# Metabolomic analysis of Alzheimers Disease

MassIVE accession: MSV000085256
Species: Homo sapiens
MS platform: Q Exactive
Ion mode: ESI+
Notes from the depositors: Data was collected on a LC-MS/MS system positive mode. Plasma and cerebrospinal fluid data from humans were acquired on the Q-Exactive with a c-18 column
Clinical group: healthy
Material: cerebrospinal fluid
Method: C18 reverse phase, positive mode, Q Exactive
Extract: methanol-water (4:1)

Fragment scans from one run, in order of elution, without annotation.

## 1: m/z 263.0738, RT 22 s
s over 30%:
263.0740
m 5 to 30%:
135.0030; 82.9456
w up to 5%:
178.0591; 172.0963; 119.1143; 85.0292; 80.9485

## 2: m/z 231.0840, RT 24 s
s over 30%:
231.0840
m 5 to 30%:
100.0764; 82.9456; 80.9487
w up to 5%:
184.9797; 101.0796; 53.9709

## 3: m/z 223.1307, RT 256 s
s over 30%:
223.1309
m 5 to 30%:
199.9965; 194.9920; 176.9811
w up to 5%:
191.7794; 92.8622; 84.9604; 82.8735; 82.0343; 69.0391

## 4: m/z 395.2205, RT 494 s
s over 30%:
349.1886; 331.1783; 189.0059; 177.0058; 174.9903; 173.0109
m 5 to 30%:
367.1988; 313.1673; 203.0212; 191.0215; 187.0264; 158.9956; 145.0159; 116.9723

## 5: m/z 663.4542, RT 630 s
s over 30%:
551.3292; 495.2665; 439.2034; 383.1409
m 5 to 30%:
607.3918; 327.0787; 57.0708
w up to 5%:
663.4496; 514.4899; 381.1321; 307.1089; 305.2576; 251.0474; 136.0468

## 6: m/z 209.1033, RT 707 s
s over 30%:
150.0664
m 5 to 30%:
135.9702; 117.9599; 82.9455; 80.9485
w up to 5%:
185.9969; 167.9869; 158.9864; 124.0872; 118.9678; 104.9523

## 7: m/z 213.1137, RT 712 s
s over 30%:
213.1137; 148.9437
m 5 to 30%:
166.9542; 139.9675; 130.9332; 121.9571; 89.9070
w up to 5%:
189.9944; 171.9846; 171.9597; 147.9449; 145.0433; 122.9654; 88.0761

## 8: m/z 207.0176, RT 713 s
s over 30%:
133.9748; 115.9644
m 5 to 30%:
184.0016; 165.9910; 156.9907; 116.9722
w up to 5%:
207.0176; 142.9750; 138.9801; 102.9567; 84.9463; 74.9379; 57.9356

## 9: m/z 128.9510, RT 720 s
s over 30%:
122.0196; 86.0070; 85.0075
m 5 to 30%:
118.9678; 111.9688; 97.0082; 95.0123; 94.0127; 69.9341; 59.9311
w up to 5%:
123.9660; 97.0160; 87.9565; 77.0018

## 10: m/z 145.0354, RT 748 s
s over 30%:
122.0197
m 5 to 30%:
121.9666; 97.0082
w up to 5%:
145.0355; 104.0091; 103.9562; 78.9977; 62.9299
